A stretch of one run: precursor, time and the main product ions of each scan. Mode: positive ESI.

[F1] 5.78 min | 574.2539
#	mass	norm. int. %
1	215.102	1
2	243.102	1
3	261.111	40
4	262.116	7
5	279.123	100
6	280.125	15
7	281.127	1
8	296.155	5

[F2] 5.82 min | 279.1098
#	mass	norm. int. %
1	79.054	14
2	91.054	22
3	93.070	19
4	97.028	100
5	105.069	39
6	107.085	19
7	117.069	32
8	118.077	35
9	119.085	49
10	121.065	20
11	131.085	13
12	133.064	16
13	135.080	29
14	143.086	17
15	145.065	39
16	146.073	97
17	147.079	17
18	149.060	22
19	156.092	19
20	159.116	23
21	163.075	33
22	164.082	31
23	169.101	65
24	182.072	14
25	187.112	22
26	197.096	59
27	215.107	23
28	225.090	19

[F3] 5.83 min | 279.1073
#	mass	norm. int. %
1	79.054	15
2	91.054	22
3	93.069	15
4	97.028	100
5	105.070	37
6	107.085	19
7	117.070	32
8	118.077	35
9	119.085	54
10	121.065	23
11	133.065	15
12	135.080	26
13	143.086	17
14	145.065	40
15	146.072	100
16	147.078	23
17	149.061	17
18	156.093	19
19	159.081	15
20	159.116	19
21	163.076	33
22	164.083	26
23	165.089	16
24	169.101	70
25	187.112	21
26	197.096	54
27	215.106	23
28	225.092	19

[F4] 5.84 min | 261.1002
#	mass	norm. int. %
1	79.054	16
2	91.054	32
3	93.070	20
4	97.028	45
5	103.052	18
6	105.069	46
7	107.083	18
8	117.071	60
9	118.077	67
10	119.086	88
11	121.065	37
12	128.063	15
13	129.068	19
14	131.047	18
15	131.086	20
16	135.081	17
17	141.067	32
18	145.064	38
19	146.072	100
20	149.060	36
21	154.078	26
22	155.085	15
23	156.092	24
24	163.074	20
25	164.083	25
26	169.100	66
27	179.086	17
28	197.096	39

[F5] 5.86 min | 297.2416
#	mass	norm. int. %
1	93.067	10
2	97.029	35
3	105.069	13
4	117.072	14
5	118.078	28
6	119.084	29
7	133.063	11
8	135.081	18
9	137.064	14
10	145.063	17
11	146.072	60
12	149.060	16
13	156.091	11
14	159.079	11
15	159.115	16
16	163.076	40
17	164.083	36
18	165.087	18
19	169.101	32
20	180.176	100
21	181.182	10
22	187.110	14
23	197.097	42
24	215.104	27
25	216.108	11
26	225.093	17
27	243.100	27
28	261.107	26

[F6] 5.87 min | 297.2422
#	mass	norm. int. %
1	97.029	23
2	105.067	10
3	118.077	8
4	119.081	10
5	131.084	9
6	135.082	10
7	145.064	15
8	146.073	32
9	147.080	10
10	156.097	9
11	159.079	7
12	159.118	9
13	163.077	23
14	164.084	30
15	165.091	13
16	169.103	23
17	170.105	8
18	171.116	9
19	180.175	100
20	181.177	10
21	187.110	8
22	197.095	33
23	198.097	8
24	199.112	10
25	215.108	21
26	225.089	15
27	243.105	19
28	261.120	13

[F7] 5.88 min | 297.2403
#	mass	norm. int. %
1	93.068	6
2	97.029	20
3	105.068	12
4	118.075	6
5	119.086	11
6	133.064	6
7	137.064	6
8	143.082	7
9	145.063	10
10	146.072	32
11	149.059	8
12	155.081	6
13	159.115	8
14	163.078	23
15	164.083	27
16	165.097	6
17	169.102	19
18	171.113	12
19	180.174	100
20	181.178	19
21	182.069	7
22	187.110	8
23	197.095	17
24	215.104	26
25	216.107	6
26	225.089	7
27	243.105	13
28	261.113	17

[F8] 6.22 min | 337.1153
#	mass	norm. int. %
1	85.026	26
2	105.070	9
3	109.029	10
4	117.072	11
5	119.087	44
6	121.067	10
7	131.048	9
8	135.083	17
9	141.070	12
10	145.066	14
11	146.073	58
12	149.059	14
13	155.091	10
14	157.098	14
15	163.076	21
16	164.082	100
17	165.089	25
18	167.086	16
19	169.099	33
20	171.081	10
21	185.096	27
22	187.075	9
23	213.094	31
24	213.169	9
25	223.073	19
26	231.108	14
27	241.090	12
28	277.106	66

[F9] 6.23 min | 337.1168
#	mass	norm. int. %
1	91.052	18
2	105.070	14
3	117.068	31
4	118.076	20
5	119.085	42
6	121.061	13
7	133.062	15
8	135.082	26
9	143.086	15
10	145.065	18
11	146.072	77
12	149.059	17
13	154.076	13
14	157.101	23
15	163.076	38
16	164.085	100
17	165.085	26
18	167.085	32
19	169.105	17
20	177.052	13
21	179.075	13
22	185.096	33
23	195.080	25
24	213.091	54
25	214.095	18
26	241.087	18
27	277.105	82
28	278.106	15

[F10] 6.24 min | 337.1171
#	mass	norm. int. %
1	85.028	11
2	91.054	12
3	97.028	9
4	105.069	11
5	117.069	18
6	119.085	31
7	133.064	10
8	135.080	16
9	145.064	11
10	146.072	58
11	147.077	11
12	149.060	15
13	157.105	12
14	161.060	9
15	163.075	33
16	164.084	100
17	165.089	10
18	167.085	25
19	169.103	13
20	185.097	21
21	187.076	9
22	195.080	15
23	213.090	48
24	214.096	13
25	223.072	11
26	231.101	9
27	241.088	20
28	277.107	57

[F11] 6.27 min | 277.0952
#	mass	norm. int. %
1	79.052	11
2	91.058	16
3	93.067	12
4	95.049	11
5	97.030	17
6	105.070	22
7	107.046	13
8	107.085	13
9	117.069	40
10	118.077	35
11	119.087	47
12	121.066	15
13	133.063	10
14	142.079	13
15	143.083	13
16	145.064	24
17	146.073	100
18	147.077	19
19	149.059	12
20	155.084	16
21	157.100	15
22	163.077	14
23	164.082	29
24	167.085	21
25	169.106	11
26	185.096	16
27	187.114	10
28	214.097	10

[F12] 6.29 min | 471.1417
#	mass	norm. int. %
1	71.049	6
2	73.027	3
3	85.028	12
4	129.054	3
5	135.041	2
6	145.030	3
7	163.039	100
8	164.041	10
9	164.135	2
10	181.060	2
11	273.086	3
12	291.109	2
13	291.153	2
14	325.077	5

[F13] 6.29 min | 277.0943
#	mass	norm. int. %
1	79.052	11
2	91.052	20
3	93.070	13
4	97.028	31
5	105.073	28
6	107.047	12
7	117.069	24
8	118.076	35
9	119.086	56
10	121.064	16
11	129.068	17
12	131.049	9
13	141.071	13
14	143.086	14
15	145.065	20
16	146.071	100
17	147.079	12
18	149.061	26
19	154.079	13
20	157.104	11
21	163.070	11
22	164.081	28
23	167.084	16
24	169.099	8
25	185.096	11
26	195.084	13
27	197.097	11
28	213.090	8

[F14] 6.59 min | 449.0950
#	mass	norm. int. %
1	167.129	5
2	271.059	20
3	272.064	5
4	287.055	100
5	288.059	23

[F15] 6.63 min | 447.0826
#	mass	norm. int. %
1	53.944	6
2	121.051	5
3	271.059	100
4	272.062	18
5	273.060	6
6	287.053	73
7	288.055	9

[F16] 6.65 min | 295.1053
#	mass	norm. int. %
1	67.051	12
2	69.035	13
3	83.046	12
4	93.070	14
5	97.029	100
6	107.051	12
7	107.088	9
8	119.084	12
9	121.063	8
10	131.081	12
11	137.058	9
12	141.078	13
13	145.062	19
14	146.071	23
15	147.081	12
16	149.066	10
17	151.039	16
18	159.118	16
19	163.077	12
20	165.102	13
21	169.101	23
22	183.058	9
23	187.113	15
24	197.097	20
25	201.089	9
26	215.104	27
27	225.085	12
28	261.115	9

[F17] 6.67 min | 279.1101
#	mass	norm. int. %
1	79.054	13
2	91.053	35
3	93.071	16
4	97.028	100
5	105.069	38
6	107.085	17
7	117.070	19
8	119.087	25
9	121.063	19
10	131.084	17
11	133.068	23
12	134.071	18
13	135.080	15
14	143.088	14
15	145.066	16
16	146.073	33
17	147.080	45
18	149.059	19
19	154.080	19
20	156.093	14
21	159.117	19
22	163.075	19
23	169.100	59
24	173.096	17
25	187.115	17
26	197.096	62
27	215.107	30
28	225.093	16

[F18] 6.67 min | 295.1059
#	mass	norm. int. %
1	79.051	19
2	86.034	14
3	93.068	15
4	97.028	100
5	98.031	11
6	105.069	14
7	107.084	12
8	111.043	14
9	117.069	16
10	119.085	20
11	121.062	17
12	123.042	11
13	125.061	10
14	131.083	17
15	137.058	13
16	143.084	10
17	145.067	11
18	146.072	24
19	147.080	22
20	151.038	16
21	163.073	12
22	164.085	14
23	165.089	23
24	169.106	13
25	197.095	19
26	215.108	33
27	243.104	15
28	261.113	10

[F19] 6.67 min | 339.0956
#	mass	norm. int. %
1	97.025	9
2	117.029	12
3	145.027	34
4	149.058	8
5	177.056	100
6	178.056	12
7	195.055	5
8	231.094	6
9	268.216	5

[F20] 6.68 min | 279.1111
#	mass	norm. int. %
1	69.034	11
2	91.054	23
3	93.070	16
4	97.028	100
5	105.070	29
6	107.085	12
7	117.069	26
8	118.077	12
9	119.086	40
10	121.065	11
11	129.070	11
12	133.064	21
13	135.080	14
14	137.059	13
15	143.088	23
16	145.065	18
17	146.073	31
18	147.080	32
19	148.086	12
20	154.075	13
21	156.092	12
22	163.075	15
23	169.101	47
24	187.112	21
25	197.096	42
26	215.106	20
27	225.088	12
28	243.102	16

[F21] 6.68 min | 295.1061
#	mass	norm. int. %
1	69.032	17
2	79.054	14
3	91.054	14
4	95.048	15
5	97.028	100
6	105.070	14
7	111.042	11
8	119.089	13
9	121.064	11
10	135.079	11
11	137.061	12
12	143.085	13
13	146.072	24
14	147.081	18
15	149.057	15
16	151.040	22
17	159.081	13
18	159.116	10
19	163.076	17
20	164.080	10
21	165.093	17
22	169.101	21
23	187.113	14
24	197.094	34
25	215.106	22
26	225.092	17
27	243.102	25
28	261.115	10

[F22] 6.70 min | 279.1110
#	mass	norm. int. %
1	69.032	13
2	79.053	19
3	91.057	16
4	93.069	27
5	97.029	100
6	105.071	34
7	107.084	12
8	117.068	21
9	118.078	24
10	119.085	40
11	121.065	18
12	131.086	19
13	133.064	21
14	135.080	19
15	137.060	12
16	143.086	13
17	145.064	24
18	146.072	39
19	147.080	44
20	159.079	18
21	159.117	20
22	163.076	13
23	169.100	57
24	187.111	18
25	197.097	47
26	215.108	22
27	225.090	16
28	243.100	19

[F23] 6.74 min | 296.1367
#	mass	norm. int. %
1	69.034	14
2	79.055	12
3	91.054	11
4	93.071	19
5	95.046	12
6	97.029	100
7	105.070	24
8	107.086	10
9	118.076	12
10	119.088	14
11	123.044	13
12	135.079	14
13	145.065	16
14	146.074	30
15	147.080	20
16	149.059	13
17	154.075	10
18	159.082	12
19	159.114	15
20	163.079	19
21	169.100	28
22	187.114	22
23	197.098	33
24	199.112	10
25	215.105	49
26	225.087	18
27	243.103	30
28	261.111	10

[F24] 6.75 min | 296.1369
#	mass	norm. int. %
1	69.034	11
2	79.053	11
3	93.072	17
4	95.050	16
5	97.029	100
6	105.070	19
7	111.044	12
8	117.069	13
9	119.087	21
10	121.065	22
11	131.085	18
12	135.078	11
13	143.084	16
14	146.072	34
15	147.078	32
16	151.038	10
17	159.081	16
18	159.115	16
19	163.076	21
20	165.094	13
21	167.081	12
22	169.099	31
23	187.113	19
24	197.095	38
25	215.106	25
26	225.090	19
27	243.102	34
28	261.112	12

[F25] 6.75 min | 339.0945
#	mass	norm. int. %
1	97.028	12
2	117.033	7
3	145.028	35
4	146.029	7
5	177.055	100
6	178.062	14
7	179.071	5
8	195.060	5
9	231.102	7
10	279.085	5

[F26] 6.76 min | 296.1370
#	mass	norm. int. %
1	69.034	11
2	93.068	12
3	95.048	11
4	97.028	100
5	105.070	19
6	107.049	12
7	117.069	12
8	118.080	12
9	119.084	16
10	121.062	22
11	123.043	11
12	133.064	14
13	135.078	18
14	137.060	13
15	143.087	15
16	145.066	15
17	146.075	23
18	147.081	25
19	149.061	15
20	159.118	14
21	163.077	25
22	169.101	33
23	173.096	12
24	187.114	18
25	197.095	43
26	215.109	32
27	225.089	16
28	243.100	46

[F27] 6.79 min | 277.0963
#	mass	norm. int. %
1	69.033	16
2	79.055	21
3	91.054	29
4	93.071	18
5	97.029	100
6	105.069	32
7	117.069	25
8	119.085	39
9	121.064	21
10	131.084	20
11	133.065	24
12	143.086	16
13	145.064	24
14	146.073	33
15	147.081	36
16	154.078	14
17	157.101	14
18	159.080	16
19	159.117	19
20	163.075	17
21	165.092	12
22	169.100	51
23	171.080	18
24	187.112	16
25	197.098	39
26	215.106	32
27	225.093	14
28	243.101	17

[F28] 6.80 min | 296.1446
#	mass	norm. int. %
1	93.068	16
2	97.028	100
3	105.071	29
4	107.085	12
5	111.045	29
6	117.070	20
7	118.079	19
8	119.085	26
9	121.065	22
10	129.066	12
11	133.066	15
12	135.078	14
13	145.064	23
14	146.073	39
15	147.078	22
16	149.061	13
17	159.081	14
18	163.075	25
19	164.078	13
20	165.087	13
21	169.100	40
22	173.097	12
23	179.078	14
24	185.093	15
25	197.095	42
26	215.107	27
27	225.103	14
28	243.101	35

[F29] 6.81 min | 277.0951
#	mass	norm. int. %
1	79.054	14
2	91.054	29
3	93.070	17
4	97.028	100
5	105.070	28
6	117.069	17
7	118.077	22
8	119.086	36
9	121.064	20
10	131.085	20
11	133.066	17
12	135.078	16
13	143.086	18
14	145.064	18
15	145.099	13
16	146.072	29
17	147.080	32
18	157.100	15
19	159.079	13
20	159.116	21
21	163.076	18
22	169.100	38
23	171.083	14
24	185.096	16
25	187.111	14
26	197.096	32
27	213.090	20
28	215.106	29

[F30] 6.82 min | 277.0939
#	mass	norm. int. %
1	91.054	26
2	97.029	100
3	105.071	29
4	117.069	21
5	118.078	15
6	119.048	14
7	119.085	31
8	121.067	26
9	129.069	16
10	131.086	15
11	133.065	20
12	145.065	20
13	146.072	30
14	147.079	42
15	157.100	16
16	159.082	16
17	159.121	19
18	163.076	18
19	169.101	51
20	171.079	17
21	182.076	15
22	185.099	21
23	187.110	21
24	197.097	38
25	213.091	20
26	215.104	17
27	225.088	16
28	243.100	15

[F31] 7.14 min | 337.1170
#	mass	norm. int. %
1	93.070	7
2	95.050	11
3	97.029	100
4	106.088	6
5	109.029	9
6	109.062	10
7	111.043	14
8	121.067	7
9	123.079	11
10	135.079	8
11	137.023	10
12	137.062	9
13	139.101	7
14	143.084	7
15	144.088	6
16	147.074	9
17	151.077	9
18	157.105	10
19	177.052	14
20	181.091	11
21	185.094	19
22	203.118	6
23	213.092	16
24	214.093	7
25	231.104	20
26	241.086	9
27	249.112	12
28	259.100	11

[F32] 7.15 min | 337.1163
#	mass	norm. int. %
1	67.053	9
2	69.035	10
3	79.056	10
4	81.034	9
5	93.071	16
6	95.051	10
7	97.028	100
8	105.073	13
9	109.099	8
10	111.042	20
11	123.037	9
12	123.080	9
13	127.044	17
14	137.053	8
15	139.073	15
16	151.078	9
17	157.098	10
18	163.075	10
19	165.054	8
20	167.075	14
21	171.095	8
22	185.094	19
23	189.094	9
24	203.108	11
25	213.091	16
26	231.098	24
27	249.113	14
28	259.093	13

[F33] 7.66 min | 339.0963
#	mass	norm. int. %
1	69.031	7
2	97.027	18
3	98.029	6
4	135.100	6
5	145.028	43
6	146.030	9
7	177.056	100
8	178.054	10
9	195.071	8
10	231.100	6

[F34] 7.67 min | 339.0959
#	mass	norm. int. %
1	77.068	4
2	97.026	9
3	111.042	3
4	117.034	4
5	118.038	4
6	145.029	32
7	149.058	3
8	177.054	100
9	178.055	14
10	207.056	6
11	243.092	3

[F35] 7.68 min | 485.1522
#	mass	norm. int. %
1	71.048	28
2	85.028	27
3	97.024	5
4	105.024	6
5	129.056	17
6	145.032	10
7	147.067	8
8	177.055	100
9	178.062	7
10	179.064	8
11	195.062	6
12	321.090	5
13	324.101	6
14	339.104	11
15	339.172	6

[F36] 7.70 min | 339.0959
#	mass	norm. int. %
1	81.032	5
2	85.028	5
3	89.040	3
4	91.053	3
5	95.050	3
6	97.027	16
7	99.041	4
8	117.037	3
9	121.061	3
10	123.079	3
11	127.038	3
12	145.028	28
13	146.032	3
14	151.072	4
15	167.101	4
16	177.055	100
17	178.059	14
18	187.067	3
19	213.088	3
20	241.097	3

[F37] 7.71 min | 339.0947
#	mass	norm. int. %
1	69.033	3
2	81.032	5
3	97.029	14
4	99.049	4
5	109.039	4
6	111.034	5
7	111.090	3
8	112.045	3
9	117.031	7
10	127.043	3
11	145.026	35
12	149.087	4
13	151.074	6
14	159.078	3
15	165.070	4
16	169.093	4
17	177.054	100
18	178.057	20
19	179.062	3
20	179.809	4
21	181.078	5
22	185.097	4
23	199.074	4
24	207.073	5
25	213.106	3
26	249.123	4
27	250.127	3

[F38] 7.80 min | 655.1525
#	mass	norm. int. %
1	163.071	7
2	207.063	49
3	208.066	7
4	287.053	100
5	288.058	13
6	369.119	7

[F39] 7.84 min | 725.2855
#	mass	norm. int. %
1	97.030	21
2	161.081	6
3	167.034	94
4	168.041	7
5	207.067	100
6	207.136	23
7	208.072	13
8	208.142	5
9	275.092	23
10	276.084	6
11	303.089	12
12	321.097	76
13	322.098	13
14	322.145	5
15	323.096	6
16	339.107	36
17	340.125	10
18	375.091	10
19	395.259	5
20	491.239	7

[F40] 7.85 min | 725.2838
#	mass	norm. int. %
1	97.029	18
2	155.066	5
3	161.062	4
4	167.033	73
5	168.035	9
6	179.055	3
7	191.070	6
8	193.087	6
9	207.066	100
10	207.137	25
11	208.072	7
12	208.140	3
13	218.078	3
14	225.154	3
15	275.096	17
16	276.089	5
17	277.130	3
18	303.079	6
19	321.097	85
20	321.202	4
21	322.093	18
22	322.138	6
23	334.855	3
24	339.107	29
25	340.126	8
26	369.102	4
27	530.177	3
28	707.373	3

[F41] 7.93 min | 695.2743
#	mass	norm. int. %
1	97.029	39
2	119.096	4
3	167.034	87
4	168.037	8
5	177.055	64
6	178.060	11
7	189.101	4
8	189.133	5
9	193.115	5
10	201.075	4
11	207.139	24
12	208.134	5
13	225.149	5
14	245.083	5
15	273.080	7
16	290.865	4
17	291.086	100
18	292.085	23
19	309.098	36
20	310.098	5
21	339.103	6

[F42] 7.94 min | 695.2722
#	mass	norm. int. %
1	97.030	31
2	167.034	72
3	168.037	5
4	177.053	71
5	178.058	9
6	189.092	3
7	207.069	3
8	207.137	17
9	208.143	3
10	217.082	3
11	225.147	3
12	245.079	10
13	273.089	6
14	291.084	100
15	292.090	15
16	309.099	40
17	309.185	3
18	310.098	9
19	310.157	3
20	339.115	4
21	357.200	3
22	497.213	3

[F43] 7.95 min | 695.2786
#	mass	norm. int. %
1	97.029	19
2	117.032	2
3	121.097	2
4	167.033	66
5	167.120	2
6	168.042	3
7	177.054	75
8	178.061	13
9	178.153	2
10	189.140	2
11	207.071	5
12	207.141	28
13	208.147	4
14	217.091	4
15	225.147	3
16	245.078	7
17	246.086	2
18	273.068	3
19	291.085	100
20	292.092	15
21	293.096	2
22	309.095	31
23	310.108	5
24	339.107	4
25	530.270	2

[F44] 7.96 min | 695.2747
#	mass	norm. int. %
1	97.028	38
2	163.106	3
3	167.033	100
4	168.038	6
5	177.055	90
6	178.060	8
7	189.121	6
8	207.063	3
9	207.136	25
10	208.136	6
11	217.089	3
12	223.057	3
13	225.145	5
14	233.122	3
15	245.085	10
16	263.090	3
17	273.072	6
18	291.086	87
19	291.180	3
20	291.362	3
21	292.093	10
22	293.097	3
23	309.099	48
24	310.097	7
25	365.196	3
26	461.192	3
27	471.164	4

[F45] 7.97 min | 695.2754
#	mass	norm. int. %
1	97.027	34
2	98.033	6
3	149.097	6
4	167.034	79
5	168.037	10
6	177.055	90
7	177.159	4
8	178.058	7
9	189.118	3
10	207.139	23
11	208.136	3
12	217.083	4
13	225.148	5
14	227.067	3
15	245.080	10
16	263.084	5
17	273.072	7
18	277.140	3
19	291.087	100
20	292.091	18
21	309.093	27
22	310.099	7
23	339.098	4

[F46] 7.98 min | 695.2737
#	mass	norm. int. %
1	97.029	32
2	145.026	4
3	167.034	93
4	168.035	12
5	177.054	92
6	178.055	11
7	189.126	4
8	207.065	7
9	207.135	34
10	224.134	5
11	225.161	4
12	245.085	8
13	273.071	10
14	291.085	100
15	292.084	11
16	293.085	4
17	309.094	37
18	310.101	5
19	321.081	4

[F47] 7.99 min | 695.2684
#	mass	norm. int. %
1	85.015	6
2	97.032	25
3	167.034	97
4	168.037	10
5	177.055	79
6	178.056	14
7	207.064	6
8	207.140	26
9	207.196	7
10	208.140	5
11	245.081	12
12	273.081	7
13	291.085	100
14	291.168	6
15	292.097	16
16	309.091	51
17	310.102	7
18	339.107	9
19	340.105	5

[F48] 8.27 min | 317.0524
#	mass	norm. int. %
1	97.031	13
2	251.105	13
3	274.043	19
4	302.041	100
5	303.044	29

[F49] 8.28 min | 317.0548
#	mass	norm. int. %
1	274.048	16
2	302.040	100
3	303.049	7

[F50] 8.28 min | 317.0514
#	mass	norm. int. %
1	274.042	11
2	302.044	100
3	303.044	12

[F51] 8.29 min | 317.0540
#	mass	norm. int. %
1	97.025	14
2	214.131	7
3	273.066	6
4	274.056	21
5	302.040	100
6	303.052	10

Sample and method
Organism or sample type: Eremophila gibbifolia
Instrument: micrOTOF-Q II
Material: leaf extract
Setting: southeastern temperate
Phylogenetic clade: ag
Title: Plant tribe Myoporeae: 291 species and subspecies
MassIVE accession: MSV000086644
